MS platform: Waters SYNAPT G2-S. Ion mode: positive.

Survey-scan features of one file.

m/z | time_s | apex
237.110 | 601 | 3.0e2
263.161 | 601 | 2.7e2
252.125 | 601 | 2.6e2
269.136 | 601 | 2.4e2
120.081 | 601 | 2.3e2
787.582 | 601 | 2.3e2
389.250 | 601 | 2.2e2
203.065 | 601 | 1.9e2
127.086 | 601 | 1.8e2
165.048 | 601 | 1.8e2
138.103 | 604 | 8.1e2
137.108 | 604 | 6.8e2
679.457 | 604 | 5.0e2
465.315 | 604 | 4.5e2
245.139 | 604 | 3.3e2
779.153 | 604 | 3.2e2
351.258 | 604 | 3.1e2
136.087 | 604 | 2.6e2
363.250 | 609 | 1.7e3
498.900 | 609 | 4.9e2
488.870 | 609 | 3.7e2
310.835 | 609 | 3.0e2
427.337 | 609 | 2.8e2
150.977 | 609 | 1.9e2
135.003 | 612 | 8.2e2
339.286 | 612 | 5.5e2
150.103 | 612 | 4.2e2
301.214 | 612 | 3.1e2
151.086 | 612 | 2.4e2
566.883 | 617 | 5.6e2
361.146 | 617 | 4.5e2
282.222 | 617 | 4.1e2
180.113 | 617 | 3.6e2
385.237 | 617 | 3.5e2
179.118 | 617 | 2.5e2
120.988 | 617 | 1.9e2
377.303 | 620 | 5.1e2
274.170 | 620 | 5.0e2
373.219 | 620 | 4.0e2
178.134 | 620 | 3.0e2
566.887 | 625 | 6.6e2
488.876 | 625 | 3.7e2
258.280 | 625 | 3.1e2
436.859 | 625 | 3.0e2
152.082 | 625 | 2.7e2
190.110 | 625 | 2.3e2
650.848 | 625 | 2.2e2
174.102 | 625 | 1.8e2
271.115 | 625 | 1.4e2
158.964 | 628 | 2.5e3
430.912 | 628 | 1.4e3
242.926 | 628 | 1.2e3
795.545 | 628 | 8.0e2
737.499 | 628 | 6.5e2
106.951 | 628 | 6.1e2
247.167 | 628 | 5.9e2
231.121 | 628 | 5.3e2
702.857 | 628 | 4.2e2
272.155 | 628 | 2.3e2
592.811 | 628 | 2.3e2
206.190 | 628 | 2.2e2
844.781 | 628 | 1.4e2
130.065 | 632 | 4.1e2
331.223 | 632 | 3.5e2
705.513 | 632 | 3.4e2
422.883 | 632 | 3.0e2
313.164 | 632 | 2.9e2
165.103 | 632 | 2.8e2
190.136 | 632 | 2.1e2
214.254 | 632 | 1.6e2
485.380 | 636 | 2.0e3
362.926 | 636 | 1.7e3
397.328 | 636 | 1.5e3
441.354 | 636 | 1.5e3
149.022 | 636 | 6.1e2
446.886 | 636 | 5.7e2
634.875 | 636 | 4.5e2
702.868 | 636 | 3.8e2
167.117 | 636 | 2.4e2
123.101 | 636 | 1.8e2
285.131 | 640 | 4.9e2
201.112 | 640 | 3.5e2
182.191 | 640 | 2.8e2
135.092 | 640 | 2.6e2
329.156 | 640 | 2.5e2
190.098 | 640 | 2.4e2
550.635 | 640 | 2.3e2
166.134 | 640 | 2.2e2
316.182 | 640 | 2.1e2
289.177 | 640 | 1.9e2
381.109 | 640 | 1.6e2
221.163 | 645 | 2.8e2
287.145 | 645 | 2.6e2
175.035 | 645 | 2.2e2
295.187 | 645 | 1.8e2
611.180 | 645 | 1.6e2
294.938 | 648 | 4.7e2
291.157 | 648 | 2.9e2
217.082 | 648 | 1.7e2
327.179 | 648 | 1.4e2
259.151 | 653 | 4.8e2
161.019 | 653 | 3.9e2
692.833 | 653 | 3.3e2
556.857 | 653 | 2.5e2
338.106 | 653 | 2.4e2
257.099 | 653 | 2.4e2
192.138 | 653 | 2.4e2
299.145 | 653 | 2.1e2
124.076 | 653 | 2.0e2
626.844 | 653 | 1.9e2
163.123 | 653 | 1.8e2
504.847 | 653 | 1.3e2
245.134 | 656 | 4.1e2
582.863 | 656 | 2.7e2
249.184 | 656 | 2.3e2
456.839 | 656 | 2.2e2
385.235 | 656 | 1.7e2
225.110 | 659 | 2.8e2
760.824 | 659 | 2.4e2
378.902 | 664 | 4.0e2
265.141 | 664 | 2.7e2
147.092 | 664 | 2.7e2
313.162 | 664 | 2.7e2
214.149 | 664 | 1.7e2
457.271 | 668 | 1.4e3
367.152 | 668 | 3.4e2
149.108 | 668 | 3.2e2
249.110 | 668 | 2.7e2
359.203 | 668 | 2.4e2
429.318 | 668 | 1.7e2
624.845 | 672 | 4.2e2
302.145 | 672 | 3.1e2
263.125 | 672 | 2.8e2
192.174 | 672 | 2.0e2
619.409 | 676 | 5.5e2
229.106 | 676 | 4.2e2
210.083 | 676 | 2.0e2
243.084 | 676 | 1.8e2
421.329 | 676 | 1.8e2
357.147 | 680 | 2.1e3
174.082 | 680 | 1.2e3
420.884 | 680 | 9.0e2
373.120 | 680 | 6.0e2
245.137 | 680 | 4.2e2
412.854 | 680 | 2.7e2
302.166 | 680 | 2.3e2
253.140 | 680 | 2.2e2
413.322 | 680 | 2.2e2
425.133 | 684 | 5.6e2
107.061 | 684 | 4.2e2
172.112 | 684 | 2.3e2
235.168 | 684 | 2.0e2
181.095 | 684 | 2.0e2
155.117 | 684 | 1.7e2
126.076 | 684 | 1.5e2
214.252 | 684 | 1.5e2
493.349 | 687 | 1.3e3
144.081 | 687 | 5.4e2
125.107 | 687 | 5.1e2
455.314 | 687 | 4.1e2
488.871 | 687 | 3.3e2
293.208 | 687 | 2.4e2
279.154 | 687 | 1.9e2
327.252 | 687 | 1.9e2
277.140 | 687 | 1.8e2
127.088 | 687 | 1.3e2
151.123 | 692 | 2.9e2
275.162 | 692 | 2.2e2
546.828 | 692 | 1.4e2
637.965 | 695 | 2.5e3
139.098 | 695 | 4.6e2
190.133 | 695 | 3.4e2
180.101 | 695 | 2.8e2
190.098 | 695 | 2.0e2
128.954 | 695 | 2.0e2
245.100 | 700 | 8.7e2
355.152 | 700 | 6.4e2
329.229 | 700 | 3.3e2
175.034 | 700 | 2.4e2
192.138 | 700 | 2.2e2
188.117 | 700 | 2.1e2
175.123 | 700 | 1.3e2
421.232 | 703 | 4.2e2
151.098 | 703 | 3.5e2
134.071 | 703 | 2.2e2
185.889 | 703 | 2.0e2
203.066 | 703 | 1.9e2
309.203 | 708 | 5.3e2
180.114 | 708 | 3.2e2
178.159 | 708 | 2.5e2
150.977 | 708 | 2.3e2
110.060 | 708 | 2.2e2
123.100 | 708 | 2.1e2
165.139 | 708 | 2.1e2
829.723 | 708 | 1.5e2
331.224 | 711 | 2.4e2
485.305 | 711 | 2.3e2
201.074 | 715 | 1.3e3
469.329 | 715 | 8.9e2
667.985 | 715 | 4.8e2
187.097 | 715 | 4.1e2
130.159 | 715 | 3.0e2
164.107 | 715 | 2.8e2
225.111 | 715 | 2.2e2
231.145 | 715 | 1.8e2
669.463 | 719 | 2.4e3
667.489 | 719 | 1.3e3
639.705 | 719 | 3.6e2
658.676 | 719 | 3.4e2
447.903 | 719 | 3.0e2
349.182 | 719 | 2.6e2
425.136 | 719 | 2.0e2
664.342 | 719 | 2.0e2
182.190 | 719 | 1.7e2
625.029 | 723 | 5.0e2
257.100 | 723 | 2.9e2
191.129 | 723 | 2.8e2
132.079 | 723 | 2.2e2
629.325 | 728 | 1.0e3
595.347 | 728 | 8.4e2
614.649 | 728 | 7.4e2
644.002 | 728 | 5.4e2
610.020 | 728 | 5.1e2
634.649 | 728 | 4.7e2
594.025 | 728 | 4.6e2
586.331 | 728 | 3.5e2
551.647 | 728 | 3.3e2
262.113 | 728 | 3.1e2
541.969 | 728 | 2.8e2
220.112 | 728 | 2.6e2
126.079 | 728 | 2.4e2
201.108 | 728 | 2.4e2
263.163 | 728 | 1.7e2
359.204 | 728 | 1.5e2
580.670 | 731 | 9.6e2
579.021 | 731 | 7.7e2
551.988 | 731 | 5.7e2
605.299 | 731 | 5.7e2
564.343 | 731 | 4.7e2
277.104 | 731 | 3.9e2
571.321 | 731 | 3.8e2
226.158 | 731 | 3.4e2
308.208 | 731 | 1.7e2
683.396 | 731 | 1.4e2
570.623 | 736 | 1.4e3
551.320 | 736 | 1.4e3
536.644 | 736 | 1.2e3
585.297 | 736 | 9.9e2
565.995 | 736 | 9.7e2
521.968 | 736 | 9.1e2
599.975 | 736 | 8.7e2
749.442 | 736 | 8.4e2
534.994 | 736 | 8.3e2
800.415 | 736 | 7.7e2
575.949 | 736 | 6.1e2
590.956 | 736 | 5.1e2
549.667 | 736 | 4.3e2
561.273 | 736 | 3.9e2
720.353 | 736 | 3.9e2
771.958 | 736 | 3.5e2
820.452 | 736 | 3.4e2
271.117 | 736 | 2.8e2
576.281 | 736 | 2.8e2
555.956 | 736 | 2.7e2
155.154 | 736 | 2.7e2
771.603 | 736 | 2.4e2
134.096 | 736 | 2.4e2
200.238 | 736 | 2.3e2
282.224 | 736 | 2.2e2
152.107 | 736 | 1.9e2
118.065 | 736 | 1.8e2
195.123 | 736 | 1.7e2
229.068 | 736 | 1.6e2
555.947 | 739 | 9.7e2
507.296 | 739 | 8.5e2
541.273 | 739 | 8.0e2
570.954 | 739 | 7.8e2
355.281 | 739 | 6.1e2
822.429 | 739 | 5.9e2
727.431 | 739 | 5.7e2
778.398 | 739 | 5.5e2
354.285 | 739 | 5.3e2
705.421 | 739 | 4.5e2
771.466 | 739 | 3.7e2
176.118 | 739 | 3.7e2
283.224 | 739 | 3.5e2
775.929 | 739 | 3.5e2
511.923 | 739 | 3.5e2
492.618 | 739 | 3.3e2
573.842 | 739 | 2.9e2
527.630 | 739 | 2.7e2
338.107 | 739 | 1.7e2
596.350 | 739 | 1.6e2
123.092 | 742 | 1.2e3
467.205 | 742 | 1.0e3
639.381 | 742 | 8.2e2
756.386 | 742 | 8.1e2
734.376 | 742 | 7.7e2
661.393 | 742 | 7.2e2
698.985 | 742 | 6.9e2
683.407 | 742 | 4.9e2
698.485 | 742 | 4.4e2
265.141 | 742 | 2.5e2
690.349 | 747 | 5.8e2
614.889 | 747 | 5.4e2
668.332 | 747 | 5.3e2
712.364 | 747 | 5.1e2
617.368 | 747 | 4.2e2
624.307 | 747 | 4.2e2
786.380 | 747 | 2.9e2
167.117 | 747 | 2.2e2
184.112 | 747 | 2.2e2
379.916 | 747 | 2.0e2
158.097 | 751 | 8.4e2
293.172 | 751 | 6.5e2
646.323 | 751 | 6.2e2
573.344 | 751 | 6.0e2
441.263 | 751 | 6.0e2
463.273 | 751 | 5.7e2
707.126 | 751 | 5.3e2
558.272 | 751 | 5.1e2
668.340 | 751 | 4.5e2
829.397 | 751 | 4.0e2
551.829 | 751 | 3.5e2
227.125 | 751 | 3.3e2
399.176 | 751 | 3.1e2
785.369 | 751 | 2.7e2
181.095 | 751 | 2.4e2
684.201 | 755 | 1.9e3
171.149 | 755 | 1.1e3
705.131 | 755 | 7.7e2
485.289 | 755 | 6.9e2
215.089 | 755 | 6.8e2
514.244 | 755 | 5.4e2
529.313 | 755 | 5.0e2
536.757 | 755 | 4.1e2
236.165 | 755 | 3.3e2
536.257 | 755 | 3.1e2
329.191 | 755 | 3.0e2
580.286 | 755 | 3.0e2
295.152 | 755 | 2.5e2
204.125 | 755 | 1.9e2
190.096 | 755 | 1.6e2
371.162 | 759 | 1.8e3
187.126 | 759 | 9.1e2
111.092 | 759 | 6.8e2
492.234 | 759 | 5.7e2
220.107 | 759 | 3.2e2
124.076 | 759 | 2.7e2
237.109 | 759 | 2.6e2
123.100 | 759 | 2.5e2
299.112 | 759 | 2.0e2
252.198 | 759 | 1.4e2
387.136 | 763 | 4.6e2
261.145 | 763 | 4.5e2
201.109 | 763 | 3.9e2
103.076 | 763 | 3.5e2
220.112 | 763 | 3.3e2
274.168 | 763 | 3.1e2
221.075 | 763 | 2.4e2
231.085 | 763 | 1.8e2
175.121 | 763 | 1.7e2
210.083 | 763 | 1.7e2
255.157 | 763 | 1.4e2
126.066 | 763 | 1.3e2
315.172 | 767 | 5.9e2
194.115 | 767 | 4.7e2
153.114 | 767 | 2.4e2
270.973 | 767 | 1.6e2
701.406 | 770 | 8.6e2
126.078 | 770 | 3.4e2
311.219 | 770 | 2.1e2
304.300 | 770 | 1.8e2
339.158 | 775 | 9.0e2
273.096 | 775 | 4.5e2
150.091 | 775 | 3.4e2
231.120 | 775 | 2.8e2
192.175 | 775 | 2.3e2
225.110 | 775 | 2.2e2
175.131 | 778 | 4.8e2
193.132 | 778 | 4.7e2
289.154 | 778 | 4.3e2
279.155 | 778 | 3.6e2
443.204 | 778 | 3.4e2
439.144 | 778 | 1.9e2
282.220 | 783 | 3.1e2
171.063 | 783 | 2.8e2
175.134 | 783 | 2.3e2
259.093 | 783 | 2.2e2
310.833 | 783 | 2.0e2
293.206 | 783 | 1.9e2
125.091 | 786 | 8.9e2
163.086 | 786 | 1.9e2
128.144 | 791 | 1.4e3
102.128 | 791 | 1.1e3
123.941 | 791 | 6.1e2
150.104 | 791 | 5.2e2
207.112 | 791 | 5.0e2
325.270 | 791 | 4.1e2
373.219 | 791 | 3.7e2
